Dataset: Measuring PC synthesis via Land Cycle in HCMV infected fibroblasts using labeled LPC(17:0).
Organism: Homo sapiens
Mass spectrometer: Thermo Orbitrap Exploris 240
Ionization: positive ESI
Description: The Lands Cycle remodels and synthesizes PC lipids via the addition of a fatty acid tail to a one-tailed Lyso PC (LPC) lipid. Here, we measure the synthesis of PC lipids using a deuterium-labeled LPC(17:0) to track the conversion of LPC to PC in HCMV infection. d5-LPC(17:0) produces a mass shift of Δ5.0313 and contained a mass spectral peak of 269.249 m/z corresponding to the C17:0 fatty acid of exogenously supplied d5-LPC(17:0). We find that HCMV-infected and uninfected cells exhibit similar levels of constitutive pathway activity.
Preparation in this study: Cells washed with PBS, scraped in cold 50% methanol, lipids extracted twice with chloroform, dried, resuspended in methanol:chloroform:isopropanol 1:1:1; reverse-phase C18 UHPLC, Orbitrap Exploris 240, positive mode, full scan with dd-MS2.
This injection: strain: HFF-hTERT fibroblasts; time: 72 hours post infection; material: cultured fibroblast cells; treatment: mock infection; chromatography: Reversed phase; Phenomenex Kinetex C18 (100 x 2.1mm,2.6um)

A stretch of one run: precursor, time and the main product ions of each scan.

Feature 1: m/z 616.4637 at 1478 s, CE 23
```
88.9783[100%]
182.8957[91%]
237.2060[70%]
289.2112[81%]
578.4536[83%]
```

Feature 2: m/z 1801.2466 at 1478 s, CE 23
```
161.9625[67%]
170.9603[63%]
198.9037[60%]
201.0714[71%]
202.0886[100%]
205.2346[68%]
232.2588[81%]
236.0157[70%]
271.5102[76%]
281.8829[73%]
356.2357[65%]
468.4270[70%]
502.1861[64%]
676.3506[74%]
816.4699[82%]
1547.7319[82%]
1647.1145[72%]
```

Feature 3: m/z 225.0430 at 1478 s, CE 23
```
69.1025[28%]
71.9015[26%]
123.9784[26%]
225.0426[100%]
```

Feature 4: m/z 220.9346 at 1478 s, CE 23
```
90.9767[100%]
110.0435[19%]
198.0711[19%]
214.1410[21%]
```

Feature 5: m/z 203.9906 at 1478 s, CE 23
```
88.9781[16%]
150.1990[12%]
203.9906[100%]
```

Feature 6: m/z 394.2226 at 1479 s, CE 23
```
68.0128[80%]
168.8991[87%]
178.0501[91%]
203.1126[94%]
236.8843[100%]
```

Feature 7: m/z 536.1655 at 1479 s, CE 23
```
281.0510[49%]
299.0622[100%]
397.4572[37%]
415.0367[89%]
480.4859[34%]
485.4431[37%]
503.1068[55%]
```

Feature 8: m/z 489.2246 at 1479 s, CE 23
```
120.0389[9%]
226.8568[8%]
304.2761[8%]
489.2241[100%]
```

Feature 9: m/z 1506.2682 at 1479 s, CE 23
```
204.7533[77%]
294.8089[80%]
334.0760[75%]
336.8172[81%]
597.9023[91%]
759.9507[100%]
895.9816[83%]
1015.7113[89%]
1322.3156[80%]
```

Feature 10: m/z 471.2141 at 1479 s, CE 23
```
64.0431[23%]
95.0953[24%]
113.8778[21%]
169.1019[22%]
262.2189[23%]
390.7057[24%]
457.3703[27%]
471.2141[100%]
```

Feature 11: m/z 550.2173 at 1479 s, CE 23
```
59.9655[100%]
76.8922[90%]
85.0644[95%]
157.8996[91%]
280.3255[100%]
331.9850[94%]
369.8037[89%]
```

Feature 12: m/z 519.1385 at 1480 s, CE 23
```
72.8591[54%]
115.2982[59%]
138.2808[54%]
143.5819[60%]
148.7413[50%]
174.7445[59%]
278.4217[55%]
299.0623[100%]
371.3918[56%]
497.0272[60%]
```

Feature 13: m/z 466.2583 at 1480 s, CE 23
```
137.1160[53%]
172.1650[50%]
197.1106[54%]
202.0654[100%]
368.3175[55%]
433.2213[53%]
461.4739[52%]
```

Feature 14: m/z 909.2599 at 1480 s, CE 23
```
98.8928[20%]
107.9667[23%]
127.9073[21%]
200.1118[20%]
203.0851[100%]
209.2645[21%]
276.0288[23%]
395.2997[24%]
417.0062[19%]
700.6485[25%]
```

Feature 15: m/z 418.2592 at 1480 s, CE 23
```
96.8038[76%]
100.5906[90%]
155.2442[90%]
269.8392[100%]
338.6830[81%]
```

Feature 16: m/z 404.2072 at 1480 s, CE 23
```
60.0117[95%]
88.9782[98%]
89.9771[95%]
99.0402[100%]
169.1314[80%]
180.0712[89%]
```

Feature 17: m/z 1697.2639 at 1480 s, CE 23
```
151.4395[78%]
181.8791[63%]
202.0656[100%]
216.2931[75%]
335.5440[63%]
394.4422[71%]
446.5731[66%]
470.8045[76%]
475.2348[79%]
490.2639[75%]
527.9691[73%]
660.1077[90%]
1018.8064[84%]
1522.3396[82%]
```

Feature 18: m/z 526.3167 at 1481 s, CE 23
```
75.9978[91%]
83.0179[92%]
164.9837[100%]
280.0864[90%]
```

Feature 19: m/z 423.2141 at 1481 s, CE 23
```
59.0307[7%]
63.1904[9%]
157.6478[7%]
189.6458[8%]
234.7963[7%]
273.5694[8%]
292.5327[8%]
423.2137[100%]
```

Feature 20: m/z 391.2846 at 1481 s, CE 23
```
70.0160[100%]
191.8295[88%]
304.1829[89%]
340.9555[90%]
```

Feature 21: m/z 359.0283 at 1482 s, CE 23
```
92.1020[85%]
178.7943[94%]
196.0877[79%]
249.0734[100%]
315.7158[79%]
326.8738[82%]
```

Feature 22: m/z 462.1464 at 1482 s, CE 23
```
85.8732[94%]
203.1347[100%]
223.7421[99%]
409.7864[87%]
```

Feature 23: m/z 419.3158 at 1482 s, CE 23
```
50.7012[84%]
61.1219[100%]
72.7496[81%]
77.4645[72%]
82.5440[77%]
101.9309[84%]
131.1245[87%]
202.3116[76%]
350.8912[99%]
```

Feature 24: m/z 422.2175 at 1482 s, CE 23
```
79.9414[80%]
145.0404[78%]
210.9886[100%]
311.2282[93%]
330.3390[87%]
368.3436[82%]
```

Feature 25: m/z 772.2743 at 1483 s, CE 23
```
88.9780[100%]
201.9721[68%]
256.1571[63%]
295.1045[90%]
348.7231[73%]
353.2203[63%]
434.7723[75%]
525.0314[62%]
716.5082[77%]
```

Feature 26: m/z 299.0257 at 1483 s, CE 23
```
72.8883[89%]
89.1241[92%]
122.1095[81%]
187.0953[91%]
214.8403[100%]
```

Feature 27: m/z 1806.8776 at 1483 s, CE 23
```
150.7443[77%]
153.9718[88%]
208.8692[79%]
248.7036[74%]
277.9424[81%]
292.8437[87%]
294.5270[87%]
306.7406[80%]
331.5282[77%]
1163.0660[83%]
1589.3619[93%]
1593.4874[100%]
```

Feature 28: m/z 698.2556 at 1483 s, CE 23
```
75.9574[42%]
88.9002[34%]
221.0843[81%]
239.0953[56%]
277.3262[38%]
295.1030[100%]
354.6603[43%]
369.1214[55%]
388.2625[33%]
422.8965[33%]
487.0342[39%]
649.3087[35%]
684.2616[36%]
```

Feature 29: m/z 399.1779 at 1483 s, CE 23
```
51.9668[3%]
88.8972[3%]
89.9371[3%]
122.1291[3%]
167.0315[3%]
399.1775[100%]
```

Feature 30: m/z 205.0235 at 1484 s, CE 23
```
105.0644[9%]
157.1247[10%]
164.9047[10%]
205.0232[100%]
```
